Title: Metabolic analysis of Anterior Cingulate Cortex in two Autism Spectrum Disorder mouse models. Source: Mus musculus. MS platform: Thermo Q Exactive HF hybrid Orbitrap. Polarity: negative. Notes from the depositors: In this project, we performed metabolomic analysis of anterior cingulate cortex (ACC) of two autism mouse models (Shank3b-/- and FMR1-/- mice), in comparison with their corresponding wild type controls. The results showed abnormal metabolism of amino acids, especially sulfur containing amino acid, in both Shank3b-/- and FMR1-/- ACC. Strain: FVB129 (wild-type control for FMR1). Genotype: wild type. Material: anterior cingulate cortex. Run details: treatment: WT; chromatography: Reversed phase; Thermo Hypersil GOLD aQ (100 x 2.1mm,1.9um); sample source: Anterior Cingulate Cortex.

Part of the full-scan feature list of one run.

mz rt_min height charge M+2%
1245.6055 8.70 1.5e5 - -
793.3478 8.70 1.1e5 - -
235.9091 8.70 1.8e5 - -
225.0083 8.72 1.8e5 - -
116.9072 8.72 1.2e5 - -
236.0368 8.73 1.5e5 - -
215.1293 8.74 3.0e5 1 -
237.9781 8.76 1.3e5 - -
115.9236 8.77 1.4e5 - -
792.0184 8.77 1.9e5 3 -
115.8998 8.77 1.5e5 - -
235.9122 8.77 1.3e5 - -
1188.5302 8.77 1.0e5 2 -
954.4710 8.78 1.1e5 3 -
792.6831 8.79 1.9e5 - -
115.9448 8.79 1.8e5 - -
116.9529 8.79 1.3e5 - -
115.9161 8.79 1.1e5 - -
115.9431 8.82 2.0e5 - -
116.9512 8.82 1.5e5 - -
235.0401 8.82 1.4e5 - -
234.9103 8.87 1.0e5 - -
115.8981 8.88 2.1e5 1 -
235.9089 8.88 1.7e5 - -
236.0364 8.91 1.2e5 - -
115.9230 8.93 1.9e5 - -
116.9311 8.93 1.4e5 - -
235.9056 8.93 1.2e5 - -
288.2187 8.94 1.5e5 - -
1245.1141 8.94 1.3e5 - -
991.0926 8.94 9.9e4 - -
707.7798 8.94 9.8e4 - -
1253.5979 8.95 1.9e5 2 -
1253.3489 8.95 1.2e5 - -
992.0951 8.95 1.2e5 - -
1239.1180 8.95 9.1e5 - -
991.4939 8.95 2.8e5 - -
991.8944 8.95 2.1e5 - -
115.9430 8.95 2.1e5 - -
116.9512 8.95 1.7e5 - -
283.2574 8.95 1.4e5 - -
235.9125 8.95 1.1e5 - -
991.6944 8.96 3.0e5 - -
235.0401 8.96 1.7e5 - -
1253.8492 8.96 2.3e5 2 -
991.2934 8.96 2.1e5 1 -
116.9056 8.96 1.7e5 - -
826.0774 8.96 1.2e5 - -
707.9228 8.97 1.4e5 - -
708.2087 8.97 1.2e5 - -
264.9096 8.97 1.0e5 - -
708.0658 8.98 1.5e5 - -
325.0237 8.98 2.1e5 - -
231.0645 8.98 9.9e4 - -
326.0211 8.99 3.0e5 - -
115.9266 8.99 1.2e5 - -
185.1188 8.99 2.2e5 - -
116.9324 9.00 1.5e5 - -
273.1285 9.00 1.8e5 - -
116.9070 9.00 1.4e5 - -
235.9630 9.00 1.1e5 - -
116.9518 9.01 1.6e5 - -
235.9061 9.02 1.5e5 - -
115.8980 9.03 2.3e5 - -
116.9057 9.03 1.7e5 - -
1185.3498 9.04 5.2e5 - -
1185.0995 9.05 2.3e5 - -
1185.8510 9.06 6.9e5 1 -
1154.0857 9.06 1.1e5 - -
1185.6007 9.06 6.6e5 2 -
1153.8356 9.06 1.4e5 - -
1186.3527 9.07 3.6e5 - -
236.0416 9.07 1.7e5 - -
115.9252 9.07 1.3e5 - -
115.8993 9.08 2.1e5 - -
116.9069 9.08 1.5e5 - -
115.9237 9.08 1.9e5 - -
116.9308 9.08 1.6e5 - -
235.9058 9.09 1.4e5 - -
255.2275 9.10 1.6e5 - -
115.9150 9.10 1.1e5 - -
1077.5502 9.10 1.1e5 - -
1077.2166 9.11 1.4e5 - -
115.9162 9.11 1.0e5 - -
138.0201 9.12 5.7e5 1 -
1076.5472 9.12 1.1e5 - -
115.9434 9.12 2.3e5 - -
236.0382 9.12 1.7e5 - -
116.9516 9.12 1.6e5 - -
1076.8831 9.13 1.4e5 1 -
236.0358 9.15 1.1e5 - -
115.9167 9.15 1.0e5 - -
115.8982 9.15 2.2e5 - -
235.9098 9.15 1.6e5 - -
116.9057 9.15 1.6e5 - -
234.9125 9.15 1.0e5 - -
236.0426 9.16 1.3e5 - -
888.7330 9.17 1.4e5 - -
214.1455 9.17 5.9e5 1 -
115.8992 9.17 2.1e5 - -
116.9067 9.17 1.5e5 - -
235.9881 9.18 1.1e5 - -
476.7140 9.18 1.0e5 2 -
888.0668 9.20 2.1e5 3 -
887.7350 9.21 1.1e5 - -
235.9880 9.22 1.1e5 - -
115.9437 9.22 2.2e5 - -
116.9520 9.22 1.6e5 - -
860.0553 9.22 1.1e5 - -
236.0399 9.23 1.7e5 - -
115.9163 9.23 1.0e5 - -
1034.1960 9.23 1.0e5 3 -
115.9172 9.24 1.1e5 - -
235.9124 9.25 1.2e5 - -
858.7241 9.25 1.3e5 3 -
235.9056 9.25 1.3e5 - -
116.9056 9.28 1.5e5 - -
115.8980 9.29 2.0e5 - -
237.9781 9.29 1.2e5 - -
255.2276 9.31 1.6e5 - -
236.0366 9.32 1.3e5 - -
987.4942 9.33 2.6e5 1 -
987.1601 9.34 3.2e5 1 -
977.9990 9.34 1.8e5 2 -
987.8283 9.34 1.7e5 - -
115.9238 9.34 1.6e5 - -
235.9059 9.34 1.3e5 - -
651.6634 9.34 1.2e5 3 -
843.0394 9.34 1.1e5 1 -
843.3739 9.36 1.3e5 1 -
986.8258 9.36 2.1e5 - -
234.9118 9.36 9.8e4 - -
1182.5994 9.37 1.9e5 2 -
144.0459 9.38 3.6e5 1 -
235.9096 9.38 1.5e5 - -
1183.3508 9.38 1.5e5 - -
115.8982 9.38 2.3e5 - -
1182.8493 9.39 2.5e5 1 -
236.0425 9.40 1.4e5 - -
1183.6009 9.40 1.1e5 - -
115.8993 9.40 2.0e5 - -
116.9069 9.40 1.4e5 - -
235.9880 9.40 1.1e5 - -
235.9061 9.42 1.3e5 - -
115.9427 9.42 2.0e5 1 -
349.0031 9.43 1.9e5 1 -
115.8997 9.43 1.7e5 - -
115.9162 9.43 1.2e5 - -
235.9121 9.43 1.2e5 - -
116.9508 9.44 1.4e5 - -
1232.8782 9.46 2.4e5 - -
159.1031 9.46 1.5e5 - -
1233.1285 9.47 2.3e5 1 -
115.8980 9.47 2.3e5 - -
116.9055 9.47 1.6e5 - -
1233.3795 9.47 1.4e5 - -
115.9163 9.47 1.0e5 - -
115.9433 9.48 2.2e5 - -
1232.6273 9.48 1.8e5 1 -
235.9876 9.48 1.0e5 - -
115.9237 9.50 2.4e5 - -
116.9514 9.51 1.6e5 - -
115.9159 9.51 1.0e5 - -
255.2277 9.53 1.7e5 - -
115.9434 9.53 2.3e5 - -
236.0367 9.55 1.3e5 - -
115.9167 9.60 1.1e5 - -
115.9162 9.60 1.1e5 - -
115.8996 9.61 1.8e5 - -
116.9072 9.61 1.3e5 - -
906.6389 9.62 1.2e5 - -
907.0402 9.62 1.7e5 - -
1133.5522 9.62 1.4e5 - -
235.9881 9.62 1.1e5 - -
115.8982 9.62 2.3e5 - -
1133.8011 9.63 2.6e5 2 -
906.8395 9.63 1.5e5 - -
907.2401 9.63 1.1e5 - -
1134.5533 9.65 1.7e5 - -
1134.0518 9.66 3.6e5 1 -
885.5415 9.66 1.6e5 - -
225.0083 9.66 1.9e5 - -
235.9113 9.67 1.3e5 - -
115.8993 9.67 2.5e5 - -
851.5632 9.68 1.8e5 - -
962.7214 9.68 1.4e5 - -
763.3310 9.68 1.1e5 - -
790.6643 9.69 1.3e5 - -
885.7460 9.69 1.1e5 - -
922.5263 9.69 1.5e5 - -
115.9441 9.70 2.5e5 - -
790.5935 9.70 1.6e5 - -
922.4848 9.70 2.1e5 - -
885.5857 9.70 2.0e5 - -
851.4469 9.70 1.8e5 - -
763.2942 9.70 1.0e5 - -
819.8011 9.71 1.8e5 - -
851.4081 9.72 3.1e5 - -
819.9109 9.72 1.9e5 - -
922.6515 9.72 1.7e5 - -
